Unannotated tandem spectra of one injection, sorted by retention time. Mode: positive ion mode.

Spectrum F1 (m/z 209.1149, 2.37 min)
209.114 100
192.101 11
186.965 9
164.107 18
149.096 7
149.060 7
123.080 5

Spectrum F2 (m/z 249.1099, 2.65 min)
249.109 100
231.054 41
213.043 13
203.059 6

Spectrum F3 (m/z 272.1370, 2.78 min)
272.137 100
163.039 11
141.846 5
98.997 5
87.867 5
75.998 4

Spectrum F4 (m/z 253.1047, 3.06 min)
253.106 100
235.130 9
206.155 11
195.100 12
194.118 13
149.111 6
123.080 7
107.049 10

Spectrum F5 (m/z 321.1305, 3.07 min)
321.131 100
317.128 4
299.118 11
281.104 3
206.993 4
196.156 3
117.848 3
115.851 3
53.920 3

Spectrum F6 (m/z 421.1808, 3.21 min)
401.175 15
384.167 4
383.165 27
251.087 8
234.080 6
233.076 100

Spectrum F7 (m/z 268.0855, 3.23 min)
263.080 44
246.074 5
245.070 100
227.059 45
221.097 4
209.049 7
189.043 6
171.033 6
107.049 11

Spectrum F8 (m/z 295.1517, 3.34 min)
295.152 99
278.756 6
277.144 9
267.097 7
250.094 13
249.091 100
237.109 19
236.162 16
231.080 21
221.096 16
181.084 14
178.799 7
147.161 7
132.139 8
129.832 7
123.042 36
54.081 5

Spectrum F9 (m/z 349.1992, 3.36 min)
349.199 25
343.085 8
325.075 4
314.111 9
313.107 7
297.102 9
296.100 100
295.097 76
278.090 5
268.105 32
267.102 37
250.094 13
249.091 17
239.107 4
225.091 9
222.100 8
221.096 7

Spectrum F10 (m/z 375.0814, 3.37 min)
375.082 100
357.071 10
339.062 5
331.091 26
83.049 9

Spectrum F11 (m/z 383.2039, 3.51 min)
383.206 100
365.194 9
294.819 5
239.192 4
189.932 5

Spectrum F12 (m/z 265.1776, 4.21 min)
265.177 100
222.756 8
207.135 68

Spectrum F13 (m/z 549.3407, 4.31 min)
549.341 21
425.266 12
424.260 5
301.186 10
300.183 100
299.176 37

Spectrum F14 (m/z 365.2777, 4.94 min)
365.272 100
331.127 3
324.229 3
319.985 3
307.272 46
262.214 32
249.879 4
249.226 3
240.232 20
158.193 3
126.052 39

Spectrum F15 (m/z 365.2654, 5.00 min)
365.267 100
338.897 3
98.082 3
81.022 3

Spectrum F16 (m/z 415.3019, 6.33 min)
415.303 100
181.130 3
120.101 3
119.086 22
115.037 31

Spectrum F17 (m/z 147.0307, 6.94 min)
147.031 5
142.026 11
124.015 100
123.964 30
122.019 5
119.086 5
64.928 5

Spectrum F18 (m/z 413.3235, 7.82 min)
413.323 100
301.143 8
284.298 5
278.936 5
258.199 5
209.078 8
137.057 5
123.042 13

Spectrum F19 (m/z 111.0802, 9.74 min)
111.080 100
93.070 23
90.916 8
83.086 9
70.065 6
70.041 7
69.045 11
55.055 19

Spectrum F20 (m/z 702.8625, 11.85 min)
430.918 4
362.926 12
226.952 100
158.964 55
90.977 47

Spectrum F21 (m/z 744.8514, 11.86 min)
652.264 7
461.393 6
387.701 7
354.330 7
336.927 28
200.952 100
158.964 6
64.978 56

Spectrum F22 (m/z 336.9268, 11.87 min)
213.114 13
200.952 14
64.978 100

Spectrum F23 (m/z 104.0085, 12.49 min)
99.003 8
97.008 100
78.997 20
60.987 10

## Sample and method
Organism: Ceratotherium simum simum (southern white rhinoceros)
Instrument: Q Exactive
Study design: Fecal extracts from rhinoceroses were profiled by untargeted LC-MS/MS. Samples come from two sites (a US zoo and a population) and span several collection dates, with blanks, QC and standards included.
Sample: extract: methanol-water (1:1); latitude and longitude as deposited: 32.88 N, 117.23 W; method: C18 reverse phase, positive ESI, Q Exactive; setting: zoo; health: healthy; material: feces; sex: female
Dataset: SD Zoo - Rhino fecal samples 2019
Keywords: Rhino, fecal
Repository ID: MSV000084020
